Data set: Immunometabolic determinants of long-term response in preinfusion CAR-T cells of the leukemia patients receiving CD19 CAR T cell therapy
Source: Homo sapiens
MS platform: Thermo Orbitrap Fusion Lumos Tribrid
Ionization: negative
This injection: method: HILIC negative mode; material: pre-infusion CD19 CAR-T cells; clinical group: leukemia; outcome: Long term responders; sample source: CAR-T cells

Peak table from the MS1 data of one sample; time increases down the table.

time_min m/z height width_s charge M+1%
5.85 221.8422 4.2e4 4 - -
5.85 154.9283 3.1e4 21 - -
5.86 116.0100 1.9e5 10 - -
5.86 213.8796 1.3e5 8 - -
5.86 195.8112 9.2e4 5 - -
5.86 199.8055 5.8e4 5 - -
5.86 261.8923 5.5e4 5 - -
5.86 315.8334 4.5e4 4 - -
5.86 225.0106 4.4e4 6 - -
5.86 201.0773 3.6e4 35 - -
5.86 256.8218 3.1e4 4 - -
5.87 182.9886 6.9e4 55 - -
5.87 177.9032 6.3e4 5 - -
5.87 215.8767 5.0e4 8 - -
5.87 160.9356 4.6e4 6 - -
5.89 186.0773 7.3e4 6 - -
5.90 184.9381 5.7e4 18 - -
5.91 117.9287 9.2e4 37 - -
5.91 152.8837 7.1e4 13 - -
5.91 366.8862 3.4e4 26 - -
5.92 119.9470 2.3e5 27 - -
5.92 202.0609 1.4e5 3 - -
5.92 146.9831 1.0e5 11 - -
5.92 99.9258 7.6e4 26 - -
5.92 150.8867 6.6e4 14 - -
5.92 114.9341 4.0e4 37 - -
5.92 212.8392 3.6e4 10 - -
5.92 317.0645 3.0e4 16 - -
5.93 121.9441 8.3e4 27 - -
5.93 148.9801 3.7e4 11 - -
5.93 272.7950 3.6e4 12 - -
5.93 174.8285 3.2e4 16 - -
5.93 244.8928 2.9e4 14 - -
5.94 268.8009 1.4e5 11 - -
5.94 210.8420 6.7e4 13 - -
5.95 270.7980 9.4e4 12 - -
5.95 364.8891 7.2e4 24 1 23
5.95 208.8449 4.6e4 12 - -
5.95 242.8965 4.1e4 14 - -
5.95 187.8612 3.4e4 12 - -
5.96 89.0269 1.8e5 9 - -
5.96 75.0100 2.9e4 8 - -
5.97 266.8038 8.8e4 11 - -
5.98 170.8332 1.4e5 11 - -
5.98 165.0785 9.5e4 3 - -
5.98 168.8362 8.1e4 11 - -
5.98 295.8197 4.1e4 11 - -
5.98 202.0368 3.1e4 9 - -
5.98 293.8229 2.9e4 12 - -
5.98 128.0353 3.2e5 4 - -
5.98 218.1032 2.3e5 10 1 11
5.98 165.0812 1.5e5 4 - -
5.99 172.8305 7.7e4 11 - -
5.99 227.0163 5.2e4 3 - -
5.99 201.0385 4.3e4 9 - -
6.00 116.0254 2.0e5 326 - -
6.00 171.9469 1.5e5 14 - -
6.00 133.0142 6.0e4 8 - -
6.00 225.0191 4.3e4 3 - -
6.00 268.9631 3.6e4 18 - -
6.00 129.9944 3.4e4 3 - -
6.01 277.0885 1.9e5 7 1 13
6.01 257.9835 1.7e5 8 - -
6.01 91.0286 7.0e4 10 - -
6.01 202.1025 6.7e4 16 - -
6.01 256.0592 6.2e4 17 - -
6.01 202.1091 4.3e4 4 - -
6.02 116.0099 1.3e5 3 - -
6.02 171.0274 1.2e5 11 - -
6.02 202.0466 5.3e4 9 - -
6.02 123.9021 5.1e4 26 - -
6.02 320.0188 4.1e4 7 - -
6.02 88.0404 3.4e4 13 - -
6.03 128.0353 3.3e5 4 - -
6.03 94.9806 1.8e5 3 - -
6.03 166.0720 9.7e4 8 - -
6.03 201.6823 6.4e4 3 - -
6.03 398.1237 4.2e4 14 - -
6.04 225.0306 1.8e5 10 - -
6.04 203.0819 5.4e4 6 - -
6.04 341.9659 4.9e4 10 - -
6.04 178.2917 3.7e4 10 - -
6.04 245.9836 3.1e4 17 - -
6.05 72.0091 7.1e4 10 - -
6.05 334.0340 6.1e4 7 - -
6.05 289.9991 4.6e4 10 - -
6.05 300.9388 3.7e4 8 - -
6.05 89.8136 3.5e4 16 - -
6.06 394.0553 1.3e5 8 1 24
6.06 261.0627 1.0e5 8 - -
6.06 302.0549 4.6e4 12 - -
6.06 298.9420 3.3e4 11 - -
6.06 227.9729 3.0e4 13 - -
6.06 362.9954 2.9e4 8 - -
6.07 94.9806 1.8e5 21 - -
6.07 202.0580 1.7e5 7 - -
6.07 285.9997 1.2e5 17 - -
6.07 267.0654 6.8e4 11 - -
6.07 246.0747 3.5e4 8 - -
6.08 329.0811 1.7e5 8 1 15
6.08 339.0397 1.4e5 7 1 14
6.08 290.9687 1.3e5 10 1 17
6.08 435.1423 8.9e4 7 1 23
6.08 130.0510 8.0e4 20 - -
6.08 305.0367 7.1e4 8 - -
6.08 323.0642 6.4e4 8 - -
6.08 202.0486 5.7e4 5 - -
6.08 387.0400 5.6e4 7 - -
6.08 303.1097 5.1e4 9 - -
6.08 432.9536 4.4e4 8 - -
6.08 517.1451 4.4e4 7 - -
6.08 181.0701 3.3e4 7 - -
6.08 285.0989 3.3e4 9 - -
6.09 202.0611 2.0e5 12 - -
6.09 250.0525 1.3e5 9 - -
6.09 96.9762 8.6e4 24 - -
6.09 165.0194 7.8e4 22 - -
6.09 133.0521 3.4e4 31 - -
6.10 116.0353 2.1e5 27 - -
6.10 217.0028 1.8e5 19 - -
6.10 234.9758 6.5e4 20 - -
6.11 411.0844 5.3e4 8 - -
6.11 114.9363 5.0e4 21 - -
6.11 123.0088 3.2e4 134 - -
6.11 236.9711 3.0e4 10 - -
6.12 201.0258 3.0e4 24 - -
6.13 202.0903 3.1e5 6 - -
6.13 91.0302 1.3e5 29 - -
6.13 202.0995 1.1e5 2 - -
6.14 115.0400 2.5e5 2 - -
6.14 222.9923 4.9e4 6 - -
6.15 103.0037 1.6e5 11 - -
6.15 268.9012 5.1e4 23 - -
6.16 230.9162 3.6e4 14 - -
6.16 250.0116 3.4e4 8 - -
6.17 235.9535 2.0e5 20 - -
6.17 165.1483 1.6e5 11 1 8
6.17 173.9575 8.1e4 16 1 20
6.17 247.0371 3.8e4 10 - -
6.17 160.0615 3.1e4 9 - -
6.18 292.8914 1.9e5 14 - -
6.18 202.0611 1.8e5 4 - -
6.18 194.9060 1.5e5 29 - -
6.18 233.9242 1.1e5 15 1 10
6.18 156.9977 4.8e4 22 - -
6.18 104.0100 4.8e4 11 - -
6.18 293.8910 3.8e4 11 - -
6.19 115.0401 2.6e5 16 - -
6.19 129.0558 2.0e5 13 - -
6.19 313.9310 1.3e5 15 - -
6.19 310.9021 1.0e5 14 - -
6.19 234.9215 7.5e4 15 - -
6.19 247.1514 5.2e4 7 - -
6.19 314.9281 1.5e5 10 1 26
6.19 292.9458 8.4e4 22 - -
6.19 199.0372 7.5e4 11 - -
6.19 346.8788 3.8e4 19 - -
6.20 154.9474 2.1e5 16 - -
6.20 202.0897 1.9e5 4 - -
6.21 336.9643 5.3e4 9 - -
6.21 278.0005 4.9e4 14 - -
6.21 254.9065 3.9e4 9 - -
6.21 290.8834 3.7e4 10 - -
6.21 214.0155 2.9e4 7 - -
6.22 254.9610 1.9e5 10 - -
6.22 256.9610 1.8e5 9 - -
6.22 358.9461 7.3e4 7 - -
6.22 174.9546 6.3e4 15 - -
6.22 202.0545 4.9e4 4 - -
6.22 374.8947 4.7e4 9 - -
6.22 278.9975 4.1e4 9 - -
6.23 215.0325 1.4e5 14 - -
6.23 143.9914 8.6e4 11 - -
6.23 336.9099 7.2e4 9 1 17
6.23 328.9589 6.0e4 8 - -
6.23 141.0197 5.8e4 9 - -
6.23 232.9794 5.1e4 15 - -
6.23 396.9308 4.9e4 8 - -
6.23 338.9641 4.7e4 8 - -
6.23 217.0294 4.5e4 13 - -
6.23 418.9130 4.3e4 7 - -
6.23 197.9636 3.9e4 7 - -
6.23 358.8918 3.2e4 8 - -
6.23 257.9605 3.0e4 8 - -
6.23 194.9398 2.9e4 9 - -
6.23 286.9508 2.8e4 10 - -
6.24 118.9695 7.9e4 19 - -
6.24 414.8873 2.9e4 7 - -
6.25 276.9428 8.0e4 9 - -
6.25 141.0221 7.5e4 8 - -
6.25 236.9528 6.4e4 10 - -
6.25 75.0106 3.2e4 9 - -
6.26 196.9946 2.8e5 11 - -
6.26 223.0199 2.4e5 8 - -
6.26 116.9725 2.4e5 16 - -
6.26 305.0231 1.7e5 7 1 10
6.26 387.0263 8.1e4 6 - -
6.26 141.0234 6.2e4 9 - -
6.26 334.9385 5.8e4 9 - -
6.26 157.0118 4.7e4 5 - -
